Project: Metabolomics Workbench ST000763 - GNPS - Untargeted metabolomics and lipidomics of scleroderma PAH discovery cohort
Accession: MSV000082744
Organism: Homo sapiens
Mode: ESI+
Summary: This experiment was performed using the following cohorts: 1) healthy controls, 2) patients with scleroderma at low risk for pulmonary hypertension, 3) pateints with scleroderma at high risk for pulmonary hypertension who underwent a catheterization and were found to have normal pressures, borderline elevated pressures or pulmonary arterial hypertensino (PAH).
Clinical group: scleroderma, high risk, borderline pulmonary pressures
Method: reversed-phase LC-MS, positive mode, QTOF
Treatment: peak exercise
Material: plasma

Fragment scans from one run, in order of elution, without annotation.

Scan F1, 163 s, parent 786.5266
786.5305=3472
769.4456=109
726.3553=379
701.4022=104
701.3312=104
661.4714=101
531.2672=369
256.3053=193
256.2633=10000
256.1673=371
239.1337=114
184.0728=421

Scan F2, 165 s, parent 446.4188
446.4200=10000
429.3273=616
411.2990=105
405.3108=208
388.2484=204
386.2764=102
363.2484=197
363.2039=234
363.1849=98
363.1381=98
321.2112=139
297.2827=89
261.2315=167
165.0902=166
100.1138=4917
88.1115=121
83.0880=365
55.0607=249

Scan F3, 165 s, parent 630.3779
630.3788=10000
531.2748=9253
411.1812=704
397.2021=1418
307.1188=427
263.1284=922
243.1021=128
237.1634=93
235.1483=217
133.0648=540
119.0861=2170
100.1133=2925
83.0876=221

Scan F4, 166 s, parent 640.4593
640.4576=10000
623.3121=2434
623.2777=286
605.2881=875
605.2711=550
584.2460=1470
580.3438=249
577.5046=220
577.4741=276
567.2597=382
555.2891=216
541.3575=760
520.2075=262
315.2553=285
279.2332=345
102.1321=527
100.1136=798
83.0853=220

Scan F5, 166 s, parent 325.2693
283.1836=2504
266.1508=1214
265.1720=2424
224.0959=1114
223.1114=10000
208.1604=8585
202.0485=3172
139.0094=3509
127.0925=1678
115.0715=798
100.1143=5211
88.1123=6635
84.0844=2729

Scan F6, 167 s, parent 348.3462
348.3484=10000
331.2510=2651
330.9992=9177
313.2798=1933
313.2623=645
306.1955=1911
288.1442=618
265.1651=2371
265.1295=593
254.9990=1744
253.0017=1737
252.9903=1737
239.2336=1127
176.9897=3875
113.0591=387
100.1140=2864
98.9836=4528
88.1119=1025

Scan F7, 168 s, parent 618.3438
618.3466=10000
531.2726=4077
411.1819=236
397.2014=598
307.1177=154
263.1278=348
235.1469=65
133.0644=175
119.0855=767
88.1133=1708
88.0769=938

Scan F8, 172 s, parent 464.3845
464.3840=10000
447.1122=1379
223.0585=354
207.0341=256
184.0722=2225
125.0051=265
124.9985=133
100.1139=178
60.0854=184

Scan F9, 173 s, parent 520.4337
503.4325=8959
503.4119=7475
503.3859=3023
503.2975=10000
485.3993=1511
478.1980=2250
377.0817=1997
279.2339=4299
239.1636=1061
223.1647=3841
215.1719=2012
209.1353=1488
184.0742=9072
149.1348=1257
133.0836=1978
100.1136=4045
89.0610=1294
86.0997=1273

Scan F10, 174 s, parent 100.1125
100.1145=6279
83.0877=7290
55.0579=10000
53.0412=347

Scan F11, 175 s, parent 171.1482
171.1500=10000
129.0988=1009
129.0643=1514
88.0748=208
72.0559=188
72.0475=188
58.0638=677
55.0569=1318

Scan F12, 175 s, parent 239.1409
239.1436=10000
221.1780=913
197.0896=1293
180.0784=618
170.0787=1600
163.0796=1357
128.0290=174
127.0515=1298
105.0302=315
84.0802=422
59.0509=825

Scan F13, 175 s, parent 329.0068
252.9924=388
250.9945=1738
176.9837=1622
174.9925=4148
162.9371=2803
100.1168=244
98.9840=10000
80.9726=439

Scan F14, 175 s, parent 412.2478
412.2498=10000
134.0780=379
100.1131=9146
83.0862=1591
55.0550=243

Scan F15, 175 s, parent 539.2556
539.2591=10000
522.4180=1833
483.2093=415
253.1204=150
231.0753=430
213.0108=413
175.0167=1587
159.0824=2465
145.0668=227
131.0851=486

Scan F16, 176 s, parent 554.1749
554.1729=2169
552.4918=165
537.4609=163
537.1495=879
519.1316=320
445.1179=445
420.1772=216
415.0239=430
371.1019=10000
355.0713=6631
341.0112=455
297.0849=363
281.0479=2125
266.9986=1896
223.0610=2397
207.0341=1182
147.0634=277
73.0477=318

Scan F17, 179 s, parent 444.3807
444.3794=10000
399.2490=2668
384.3045=748
384.2464=249
324.2324=1719
315.1846=903
199.0731=359
103.0801=388
100.1140=127
59.0624=3611

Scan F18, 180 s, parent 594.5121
577.4772=5117
577.2425=651
559.4703=10000
541.4570=1599
523.4625=516
477.4137=197
477.3929=709
463.3794=259
449.3683=255
445.3793=508
435.3434=251
417.3717=307
411.3284=366
405.3710=891
391.3506=820
279.2341=495
109.1039=220
100.1133=376

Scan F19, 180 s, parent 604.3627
604.3661=10000
587.3698=945
587.3392=630
587.3173=2206
531.2660=2698
440.1909=818
436.1589=1086
435.1779=1221
435.1564=814
353.3193=733
119.0917=709
74.1048=336
74.0975=1703

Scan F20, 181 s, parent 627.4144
627.4138=5679
610.4160=1111
528.3538=360
434.3667=763
286.3032=132
219.1740=10000
203.1392=167
167.0673=303
97.0727=173

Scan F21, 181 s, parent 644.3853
644.3876=10000
584.2849=109
545.2780=4900
459.2863=484
435.1717=9209
397.2045=135
379.1016=836
272.0580=298
228.9999=1373
183.0346=520
133.1065=104
119.0863=148
100.1155=782

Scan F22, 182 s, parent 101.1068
101.1106=10000
84.0912=2664
59.0642=2927
56.0604=3372
55.0576=1356
54.0447=172
50.0244=99

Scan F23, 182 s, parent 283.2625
283.2584=10000
266.1518=1056
265.2522=5801
247.2398=4072
241.1509=3015
224.1053=2423
182.0764=2620
163.1451=2480
163.0263=7319
162.9831=1210
151.1532=1194
142.0862=1157
114.9622=8525
111.0869=2047
107.0881=1005
102.9681=3894
99.0801=967
67.0581=1326

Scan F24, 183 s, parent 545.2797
545.2785=4619
485.2022=573
485.1454=191
441.1954=182
439.2128=303
439.1980=363
435.1704=10000
397.2093=921
379.1185=1068
367.1764=498
240.0856=940
229.0052=3147
183.0431=2754
165.0346=334
133.1037=600
119.0871=441

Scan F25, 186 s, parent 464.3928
464.3908=10000
447.1652=216
423.3051=630
423.1948=630
341.2064=378
341.1895=189
341.0135=377
265.1556=1165
184.0825=693
133.0900=1237
133.0683=118
125.0048=114
89.0671=289
89.0625=482

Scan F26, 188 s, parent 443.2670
443.2639=5361
383.2868=280
383.2489=4290
341.2305=231
324.2256=193
323.2261=10000
309.2096=5693
130.9970=164
98.9766=142

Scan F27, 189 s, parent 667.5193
667.5182=10000
649.5016=82
607.4969=1272
383.2455=439
341.2353=59
323.2247=2211
309.2096=2013
88.0770=53

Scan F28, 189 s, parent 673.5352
673.5333=5532
613.4993=523
389.2649=551
367.2825=1527
329.2429=10000

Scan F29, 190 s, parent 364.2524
347.3064=5845
346.3113=473
329.2951=8203
328.2871=154
327.2791=920
323.2263=10000
296.2948=2510
273.2659=280
255.2587=812
254.2583=1081
219.1241=251
149.0198=310
100.1107=170
97.1003=334
95.0851=496
83.0885=309
81.0709=610
57.0729=192

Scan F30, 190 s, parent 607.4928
607.5015=7583
590.4853=586
547.2592=307
547.2311=410
487.4542=193
431.3847=721
430.4008=273
341.2315=364
323.2262=10000
236.1484=269
165.0927=366
165.0826=113
100.1114=132

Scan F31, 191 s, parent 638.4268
638.4257=10000
621.3380=398
621.3063=714
593.3588=347
582.2512=159
526.1754=75
419.2331=135
59.0628=2307

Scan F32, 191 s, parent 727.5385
727.5437=838
668.5195=257
667.5174=10000
607.4960=1257
443.2686=2115
383.2523=908
323.2275=809
309.2100=1705

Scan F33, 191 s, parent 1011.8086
1011.8098=8623
951.7775=288
951.7215=126
727.5406=1188
667.5186=10000
653.5035=540
401.2572=150
383.2451=237
309.2115=489

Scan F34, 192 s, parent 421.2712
421.2753=6509
380.2418=931
361.0500=1361
339.2078=2197
339.1948=2197
314.0086=1693
309.2057=2518
257.0057=2296
169.0248=10000
157.0216=598
143.1568=857
112.9990=4024

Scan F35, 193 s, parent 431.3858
431.3836=5806
413.1703=605
375.1160=2113
348.2010=444
335.1774=944
319.0527=1629
271.2072=588
243.0160=1515
225.0680=759
225.0065=2202
179.0467=1419
161.0350=10000
159.0185=450
149.0396=436
147.1193=1059
129.0143=653
100.1124=516
57.0724=449

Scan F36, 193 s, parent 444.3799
444.3781=8292
427.3009=740
399.2554=306
399.2406=732
384.2712=968
384.2541=1770
361.1479=389
324.2309=10000
323.2297=3156
310.2139=2489
309.2208=1408
309.2050=689
299.1591=265
257.2513=246
164.0022=262
100.1128=4380
83.0853=279
59.0647=3339

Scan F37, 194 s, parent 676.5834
676.5871=10000
658.4854=95
616.4490=246
616.4199=164
616.3890=92
616.1738=2898
577.4791=446
559.4982=117
559.4769=410
557.1714=234
547.3289=116
452.3204=79
385.2341=97
286.3130=1500
256.2979=112
184.0770=168
100.1123=1951
83.0869=169

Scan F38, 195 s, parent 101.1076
84.0911=10000
83.0880=722
60.0444=154
59.0645=3482
56.0604=7521
55.0574=4374
54.0454=364

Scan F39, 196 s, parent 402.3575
402.3596=10000
385.3291=501
385.2035=223
367.3284=109
342.1005=315
269.2511=1210
174.1492=1411
156.1319=283
116.1021=61
100.1124=596
90.0852=161
88.1152=213

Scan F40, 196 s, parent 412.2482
412.2471=8901
100.1128=10000
83.0878=1113
55.0550=412

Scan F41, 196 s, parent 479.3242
479.3234=10000
88.1194=2001
88.0810=1334
88.0731=333
59.0645=6748

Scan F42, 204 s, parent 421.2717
404.3509=6196
404.3304=864
386.3353=10000
301.0018=2238
257.0082=3250
240.9877=445
212.9739=209
180.9669=385
169.0288=905
169.0148=559
112.9941=533
95.0918=140

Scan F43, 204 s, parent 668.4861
668.4886=10000
651.3652=1914
606.2850=238
595.2891=142
569.3781=1209
569.3579=184
289.2475=99
281.1270=97
155.1838=181
135.0785=67
119.0841=270
100.1140=571
83.0863=53

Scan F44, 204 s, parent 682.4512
682.4479=10000
665.3501=8456
665.3181=405
637.3391=9834
637.3024=1388
622.2025=1176
597.3708=384
545.2658=1100
531.2825=5072
397.2213=1253
397.2002=939
356.3574=2669
353.1885=1477
237.1606=3025
235.1526=723
133.0605=1178
119.0840=1286
59.0672=604

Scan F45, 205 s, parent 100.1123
100.1144=6348
83.0872=7168
55.0576=10000
53.0424=442

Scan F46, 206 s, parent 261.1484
220.0482=888
201.0594=2546
201.0237=849
160.0345=1515
159.9951=3030
159.0432=378
159.0280=1510
159.0035=755
158.9946=1510
141.0031=3201
140.0094=354
139.9986=709
139.0100=706
99.9840=2844
99.0135=596
98.9756=10000

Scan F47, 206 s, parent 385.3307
368.3187=10000
100.1112=1106
95.0844=254
88.1135=733
59.0653=699
57.0787=197

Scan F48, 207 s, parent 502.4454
485.2738=3347
442.2969=817
419.1979=954
335.1985=5322
185.1298=5615
157.1039=1071
143.0908=557
133.0655=1344
119.0983=593
119.0844=4346
100.1138=10000
88.1150=947
88.0816=437
88.0748=354
83.0851=708
55.0586=922

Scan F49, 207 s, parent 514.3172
514.3133=10000
417.3678=211
415.2160=1791
119.0885=677
100.1159=1160
100.1114=155

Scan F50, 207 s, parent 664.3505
664.3541=10000
565.2442=621
565.2123=56
100.1129=1263

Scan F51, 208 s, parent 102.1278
102.1301=10000
84.0857=109
74.0980=662
72.0833=213
60.0845=1803
60.0478=7524
58.0691=767
57.0713=141

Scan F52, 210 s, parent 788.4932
785.6999=753
771.5200=2239
728.2936=2417
726.1947=724
684.2667=1054
184.0721=10000
59.0615=2185

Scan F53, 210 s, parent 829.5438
829.5428=10000
769.4123=498
769.3790=1162
299.2411=311
184.0731=487
100.1175=499

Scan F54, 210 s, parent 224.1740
224.1737=10000
182.1201=2286
182.0936=1372
164.1102=1736
141.1380=805
140.0794=2004
123.0525=376
77.0455=892

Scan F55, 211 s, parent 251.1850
205.1164=978
177.0542=5449
149.0228=10000
128.9554=1163
126.0698=767
121.0333=375
59.0509=525

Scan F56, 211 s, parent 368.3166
368.3145=10000
351.2332=2930
281.1006=3057
277.9904=434
267.1359=851
227.1433=1571
166.0460=336
116.0356=2527
100.1112=2812
88.1106=245
84.0789=717
59.0601=601

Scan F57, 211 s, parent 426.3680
426.3702=4124
409.3216=797
283.1869=663
100.1114=10000
83.0884=923
59.0621=1765

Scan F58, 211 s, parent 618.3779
559.1583=870
531.3137=1697
531.2825=10000
531.2642=7211
119.0827=1405
88.1145=7328
88.0769=5204

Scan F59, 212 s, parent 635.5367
635.5358=10000
575.3370=217
575.3031=217
423.3519=558
357.3487=684
355.2133=569
59.0627=1367

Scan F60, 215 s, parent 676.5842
676.5891=10000
659.4188=259
616.4130=663
616.2382=350
616.1774=6919
603.4211=198
577.4872=424
577.3557=194
559.4734=381
557.1667=571
541.4313=328
392.2861=269
286.3097=2089
279.2291=404
184.0732=369
100.1135=1694
88.1148=246
83.0876=262

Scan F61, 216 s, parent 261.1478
201.0567=2166
201.0217=1804
160.0385=2898
160.0165=966
160.0022=644
159.0334=1284
159.0022=321
143.0519=304
141.0047=1208
140.0055=1807
99.9764=1527
98.9770=10000

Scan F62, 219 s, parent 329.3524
312.2501=1147
312.1678=2579
284.2953=10000
252.9972=2579
251.0057=1157
199.1073=458
183.0702=1317
181.0591=327
181.0487=436
176.9931=3191
174.9894=3863
101.1201=652
100.1093=1461
98.9849=7871
80.9703=292
59.0658=374

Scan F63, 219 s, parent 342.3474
342.3488=6548
300.1880=663
284.2993=1290
199.0416=540
197.0880=806
166.0686=740
153.0687=457
128.0747=866
100.1133=2529
88.1121=1707
59.0635=10000

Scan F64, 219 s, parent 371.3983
354.2607=778
326.2811=746
284.3053=522
284.1892=870
272.1608=682
271.1489=681
259.1902=998
147.0626=1002
129.0540=2330
111.0526=544
111.0455=1213
101.0610=1350
100.1149=775
88.1125=10000
88.0773=4031
83.0499=377
74.0957=445
59.0636=1196

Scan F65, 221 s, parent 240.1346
240.1380=10000
127.0906=2827
127.0814=360
89.0598=602
85.0407=2798
73.0363=1909

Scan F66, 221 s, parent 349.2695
349.2657=10000
271.9477=237
266.1784=703
149.0281=526

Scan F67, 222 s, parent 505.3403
505.3357=10000
338.2190=415
296.9990=130
188.1550=722
133.0593=347
100.1062=301
59.0637=1464

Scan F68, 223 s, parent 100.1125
100.1140=6558
83.0876=7437
55.0577=10000
53.0421=350

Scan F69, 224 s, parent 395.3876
395.3885=10000
296.3010=509
197.1302=831
195.1239=1653
100.1139=296
85.0377=273
84.0792=543
59.0643=341
59.0569=682

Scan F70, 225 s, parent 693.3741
633.1714=10000
59.0634=3817

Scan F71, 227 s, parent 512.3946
512.4022=10000
495.3695=2737
477.3531=1096
467.3815=822
467.3588=1049
449.3661=1458
431.3470=638
421.3672=3455
407.3592=800
403.3582=455
400.1050=777
379.3556=1859
361.3466=584
335.3286=548
327.1956=1713
323.3302=509
317.3069=447
177.0915=1066

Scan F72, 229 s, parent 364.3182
364.3164=10000
329.2597=1414
281.1843=933
281.1583=933
223.1541=166
199.8962=315
100.1109=334
98.9767=221

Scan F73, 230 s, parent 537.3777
537.3740=5210
442.1324=1891
403.3073=5718
403.2785=1805
385.2978=10000
239.2353=1854
229.0113=453
85.1046=1106

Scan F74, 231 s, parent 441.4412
441.4455=8027
424.3459=1417
383.3201=5386
383.3056=4490
342.3451=1697
321.2105=10000
102.0936=232
101.1155=1691
100.1140=6348
88.1092=1076
83.0875=627
